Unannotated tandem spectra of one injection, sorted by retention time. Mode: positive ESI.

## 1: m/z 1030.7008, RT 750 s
mz 101.059; rel_int 31 / mz 111.044; rel_int 92 / mz 129.054; rel_int 97 / mz 147.065; rel_int 7 / mz 179.107; rel_int 6 / mz 183.101; rel_int 39 / mz 197.116; rel_int 11 / mz 201.112; rel_int 69 / mz 215.127; rel_int 29 / mz 221.081; rel_int 5 / mz 255.158; rel_int 3 / mz 255.195; rel_int 24 / mz 269.174; rel_int 7 / mz 273.204; rel_int 3 / mz 311.148; rel_int 6 / mz 327.252; rel_int 77 / mz 329.156; rel_int 7 / mz 341.268; rel_int 100 / mz 397.223; rel_int 8 / mz 401.217; rel_int 8 / mz 415.232; rel_int 38 / mz 541.372; rel_int 28 / mz 615.335; rel_int 9 / mz 638.542; rel_int 3 / mz 639.551; rel_int 4 / mz 640.556; rel_int 8 / mz 741.472; rel_int 8 / mz 1012.688; rel_int 6

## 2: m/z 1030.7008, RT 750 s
mz 327.268; rel_int 17 / mz 341.266; rel_int 31 / mz 401.275; rel_int 10 / mz 415.219; rel_int 18 / mz 455.376; rel_int 10 / mz 469.101; rel_int 7 / mz 527.392; rel_int 5 / mz 541.391; rel_int 59 / mz 543.309; rel_int 18 / mz 559.467; rel_int 5 / mz 615.445; rel_int 66 / mz 639.622; rel_int 6 / mz 640.737; rel_int 8 / mz 651.452; rel_int 8 / mz 669.359; rel_int 21 / mz 687.448; rel_int 13 / mz 725.400; rel_int 13 / mz 741.553; rel_int 100 / mz 743.341; rel_int 33 / mz 759.430; rel_int 18 / mz 851.537; rel_int 46 / mz 869.475; rel_int 78 / mz 887.541; rel_int 10 / mz 994.877; rel_int 6 / mz 998.628; rel_int 5 / mz 1012.157; rel_int 8 / mz 1013.034; rel_int 97 / mz 1013.775; rel_int 92

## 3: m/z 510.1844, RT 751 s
mz 151.925; rel_int 1 / mz 163.059; rel_int 2 / mz 165.056; rel_int 1 / mz 237.079; rel_int 100 / mz 238.079; rel_int 34 / mz 239.075; rel_int 77 / mz 311.099; rel_int 1 / mz 313.095; rel_int 3 / mz 345.335; rel_int 1 / mz 450.340; rel_int 1

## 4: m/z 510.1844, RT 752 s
mz 237.023; rel_int 12 / mz 238.012; rel_int 4 / mz 239.057; rel_int 13 / mz 313.102; rel_int 2 / mz 459.227; rel_int 1 / mz 460.317; rel_int 6 / mz 461.143; rel_int 100 / mz 491.431; rel_int 2 / mz 492.550; rel_int 6 / mz 493.545; rel_int 1

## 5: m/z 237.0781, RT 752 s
mz 95.085; rel_int 5 / mz 107.104; rel_int 4 / mz 109.883; rel_int 3 / mz 115.046; rel_int 2 / mz 118.986; rel_int 3 / mz 121.150; rel_int 3 / mz 123.110; rel_int 8 / mz 125.138; rel_int 3 / mz 135.045; rel_int 3 / mz 139.151; rel_int 3 / mz 143.016; rel_int 2 / mz 145.045; rel_int 2 / mz 149.163; rel_int 6 / mz 153.143; rel_int 4 / mz 153.880; rel_int 2 / mz 161.178; rel_int 2 / mz 175.064; rel_int 2 / mz 177.109; rel_int 5 / mz 179.147; rel_int 4 / mz 181.150; rel_int 4 / mz 193.161; rel_int 2 / mz 194.998; rel_int 29 / mz 201.109; rel_int 16 / mz 205.115; rel_int 4 / mz 207.221; rel_int 7 / mz 209.139; rel_int 7 / mz 218.135; rel_int 15 / mz 219.127; rel_int 100

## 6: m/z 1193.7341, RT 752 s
mz 109.122; rel_int 13 / mz 124.022; rel_int 15 / mz 170.796; rel_int 15 / mz 173.953; rel_int 15 / mz 176.971; rel_int 14 / mz 207.026; rel_int 18 / mz 221.047; rel_int 14 / mz 420.382; rel_int 100 / mz 468.809; rel_int 18 / mz 507.314; rel_int 15 / mz 598.562; rel_int 15 / mz 651.575; rel_int 18 / mz 838.489; rel_int 12 / mz 1057.829; rel_int 18 / mz 1077.829; rel_int 16 / mz 1079.716; rel_int 19 / mz 1149.706; rel_int 37

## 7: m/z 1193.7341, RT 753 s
mz 420.325; rel_int 7 / mz 646.449; rel_int 2 / mz 717.403; rel_int 3 / mz 756.369; rel_int 8 / mz 774.417; rel_int 37 / mz 874.650; rel_int 3 / mz 1065.885; rel_int 2 / mz 1117.884; rel_int 2 / mz 1125.784; rel_int 1 / mz 1135.820; rel_int 2 / mz 1149.766; rel_int 6 / mz 1157.801; rel_int 4 / mz 1161.737; rel_int 1 / mz 1175.755; rel_int 100 / mz 1176.696; rel_int 3

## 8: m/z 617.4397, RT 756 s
mz 144.967; rel_int 14 / mz 176.976; rel_int 100 / mz 251.026; rel_int 9 / mz 423.335; rel_int 3 / mz 441.479; rel_int 2 / mz 543.455; rel_int 4 / mz 549.289; rel_int 1 / mz 599.438; rel_int 5 / mz 600.454; rel_int 3

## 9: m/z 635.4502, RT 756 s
mz 280.334; rel_int 2 / mz 423.424; rel_int 3 / mz 431.241; rel_int 2 / mz 443.467; rel_int 2 / mz 465.324; rel_int 2 / mz 493.492; rel_int 2 / mz 495.318; rel_int 2 / mz 499.428; rel_int 3 / mz 511.297; rel_int 6 / mz 533.469; rel_int 3 / mz 537.663; rel_int 2 / mz 547.456; rel_int 2 / mz 549.410; rel_int 3 / mz 553.488; rel_int 2 / mz 565.397; rel_int 2 / mz 566.457; rel_int 3 / mz 567.507; rel_int 21 / mz 572.420; rel_int 2 / mz 573.669; rel_int 2 / mz 575.584; rel_int 2 / mz 577.479; rel_int 3 / mz 579.292; rel_int 6 / mz 589.427; rel_int 2 / mz 591.649; rel_int 3 / mz 599.553; rel_int 8 / mz 617.514; rel_int 100 / mz 618.490; rel_int 20 / mz 626.417; rel_int 2

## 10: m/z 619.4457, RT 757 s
mz 145.028; rel_int 7 / mz 146.031; rel_int 3 / mz 177.054; rel_int 100 / mz 178.058; rel_int 63 / mz 179.060; rel_int 18 / mz 195.065; rel_int 2 / mz 196.068; rel_int 2 / mz 619.446; rel_int 54

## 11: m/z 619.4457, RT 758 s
mz 144.990; rel_int 14 / mz 145.986; rel_int 7 / mz 147.041; rel_int 2 / mz 176.998; rel_int 100 / mz 178.020; rel_int 64 / mz 178.999; rel_int 20 / mz 251.046; rel_int 14 / mz 252.061; rel_int 12 / mz 253.117; rel_int 5 / mz 334.324; rel_int 1 / mz 335.193; rel_int 2 / mz 343.192; rel_int 2 / mz 351.348; rel_int 1 / mz 353.301; rel_int 2 / mz 423.388; rel_int 2 / mz 424.462; rel_int 3 / mz 425.408; rel_int 3 / mz 442.489; rel_int 1 / mz 443.486; rel_int 1 / mz 495.391; rel_int 4 / mz 544.573; rel_int 2 / mz 545.411; rel_int 6 / mz 551.429; rel_int 4 / mz 563.335; rel_int 4 / mz 583.468; rel_int 3 / mz 600.858; rel_int 4 / mz 601.508; rel_int 34 / mz 602.570; rel_int 1

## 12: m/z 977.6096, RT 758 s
mz 283.094; rel_int 9 / mz 311.098; rel_int 14 / mz 314.353; rel_int 4 / mz 424.211; rel_int 16 / mz 465.394; rel_int 11 / mz 483.329; rel_int 7 / mz 495.219; rel_int 6 / mz 513.280; rel_int 88 / mz 527.313; rel_int 7 / mz 564.341; rel_int 4 / mz 582.299; rel_int 39 / mz 628.424; rel_int 27 / mz 646.413; rel_int 17 / mz 667.439; rel_int 3 / mz 723.464; rel_int 3 / mz 775.470; rel_int 32 / mz 793.550; rel_int 23 / mz 814.504; rel_int 3 / mz 830.603; rel_int 6 / mz 888.556; rel_int 28 / mz 892.648; rel_int 12 / mz 906.574; rel_int 100 / mz 932.589; rel_int 4 / mz 944.785; rel_int 4 / mz 949.638; rel_int 49 / mz 958.855; rel_int 6 / mz 959.692; rel_int 51 / mz 960.643; rel_int 4

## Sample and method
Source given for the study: soil microbial community
Acquired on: LTQ Orbitrap Velos Pro
This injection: time: 0 min after wet-up; treatment: dry soil, no rewetting; method: LC-MS/MS positive mode, reversed-phase lipidomics; material: arid grassland soil
Data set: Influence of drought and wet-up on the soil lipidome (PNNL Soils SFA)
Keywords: soil lipidomics, drought, wet-up
Repository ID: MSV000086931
